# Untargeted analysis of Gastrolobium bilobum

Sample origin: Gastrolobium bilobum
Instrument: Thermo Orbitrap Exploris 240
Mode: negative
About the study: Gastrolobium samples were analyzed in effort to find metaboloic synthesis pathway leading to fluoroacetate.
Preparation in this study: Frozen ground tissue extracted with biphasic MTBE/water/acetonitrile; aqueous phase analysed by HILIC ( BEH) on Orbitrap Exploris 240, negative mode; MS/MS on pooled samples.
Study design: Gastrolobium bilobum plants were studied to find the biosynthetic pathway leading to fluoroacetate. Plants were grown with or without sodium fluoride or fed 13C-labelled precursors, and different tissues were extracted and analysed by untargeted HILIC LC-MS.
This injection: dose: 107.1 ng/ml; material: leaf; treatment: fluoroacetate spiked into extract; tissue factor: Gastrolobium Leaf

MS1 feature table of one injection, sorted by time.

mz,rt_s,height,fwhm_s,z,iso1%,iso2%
196.0251,14,6.2e4,1,-,-,-
385.2597,14,5.2e4,1,-,-,-
318.2034,14,4.5e4,1,-,-,-
262.0680,14,4.5e4,1,-,-,-
126.9050,14,5.9e5,1,-,-,-
300.9215,14,3.9e5,1,-,-,-
257.8193,14,2.6e5,3,-,-,-
353.2156,14,1.8e5,1,1,25,-
290.0881,14,1.6e5,1,-,-,-
254.1762,14,1.2e5,1,-,-,-
231.9373,14,6.7e4,1,-,-,-
237.1112,14,6.2e4,1,-,-,-
409.2233,14,5.0e4,1,-,-,-
499.2008,14,4.6e4,1,-,-,-
171.0663,15,5.0e5,1,1,12,-
224.8034,15,2.9e5,1,-,-,-
386.2298,15,2.4e5,1,-,-,-
316.7390,15,2.1e5,1,-,-,-
226.8012,15,2.0e5,1,-,-,-
241.1061,15,2.0e5,1,-,-,-
291.1563,15,1.9e5,1,-,-,-
206.8525,15,1.9e5,1,-,-,-
314.0466,15,1.4e5,1,-,-,-
345.1918,15,1.2e5,1,-,-,-
259.8161,15,9.2e4,1,-,-,-
117.0418,15,8.2e4,1,-,-,-
319.0485,15,7.5e4,1,-,-,-
258.0959,15,6.9e4,1,-,-,-
264.1370,15,6.2e4,1,-,-,-
224.8268,15,4.6e4,1,-,-,-
197.8079,15,5.3e5,2,-,-,-
195.8109,15,4.2e5,2,-,-,-
329.2331,15,3.9e5,1,-,-,-
199.8050,15,2.9e5,1,-,-,-
255.8222,15,2.6e5,3,-,-,-
330.0413,15,2.1e5,1,-,-,-
127.1128,15,2.0e5,1,-,-,-
273.0435,15,1.6e5,1,-,-,-
271.0010,15,1.4e5,1,-,-,-
272.9989,15,1.3e5,1,-,-,-
286.0514,15,1.1e5,1,-,-,-
410.1616,15,9.3e4,1,-,-,-
369.2395,15,7.6e4,1,-,-,-
357.2281,15,7.6e4,1,-,-,-
335.1500,15,7.3e4,1,-,-,-
457.2055,15,3.9e5,1,-,-,-
273.1708,15,2.6e5,1,-,-,-
468.0775,15,2.1e5,1,-,-,-
443.1379,15,1.7e5,1,-,-,-
213.9638,15,1.7e5,1,-,-,-
470.0745,15,1.6e5,1,-,-,-
365.1944,15,1.6e5,1,-,-,-
582.2506,15,1.4e5,1,-,-,-
353.1607,15,1.1e5,1,-,-,-
504.0539,15,1.0e5,1,-,-,-
428.1902,15,1.0e5,1,-,-,-
506.0513,15,9.9e4,1,-,-,-
191.0561,15,7.7e4,2,-,-,-
433.1088,15,7.7e4,1,-,-,-
240.1607,15,7.5e4,2,-,-,-
381.1920,15,6.7e4,1,-,-,-
484.1408,15,6.3e4,1,-,-,-
283.1105,15,3.7e5,1,1,23,-
293.1395,15,2.0e5,1,-,-,-
196.9761,15,1.6e5,0,-,-,-
168.9635,15,1.6e5,1,-,-,-
68.9958,15,1.5e5,4,-,-,-
234.1097,15,1.1e5,1,-,-,-
271.1552,15,1.1e5,1,-,-,-
392.1927,15,8.8e4,1,-,-,-
289.1658,15,7.1e4,1,-,-,-
199.0613,15,6.3e4,2,-,-,-
460.1276,15,5.1e4,1,-,-,-
256.1126,15,4.6e5,1,-,-,-
361.2235,15,4.6e5,1,1,18,-
315.1814,15,4.1e5,1,-,-,-
301.1657,15,2.9e5,1,-,-,-
189.0769,15,2.4e5,1,-,-,-
371.1712,15,2.1e5,1,-,-,-
426.1358,15,1.7e5,1,-,-,-
177.0403,15,1.5e5,1,-,-,-
285.1342,15,1.4e5,1,-,-,-
239.1290,15,1.3e5,1,-,-,-
271.0824,15,9.4e4,1,-,-,-
367.1762,15,9.3e4,1,-,-,-
259.1549,15,9.1e4,1,-,-,-
383.2066,15,6.4e4,1,-,-,-
315.2178,15,5.8e4,1,-,-,-
68.0142,15,4.4e4,5,-,-,-
270.0202,15,2.3e5,1,-,-,-
275.1501,15,1.8e5,1,-,-,-
279.1601,15,1.7e5,0,-,-,-
357.1920,15,1.7e5,1,-,-,-
339.1451,15,1.7e5,1,-,-,-
308.0918,15,1.1e5,1,-,-,-
273.1345,15,1.1e5,1,-,-,-
305.2155,15,1.1e5,1,-,-,-
207.1390,15,9.6e4,1,-,-,-
299.1138,15,8.4e4,1,-,-,-
327.1457,15,7.7e4,1,-,-,-
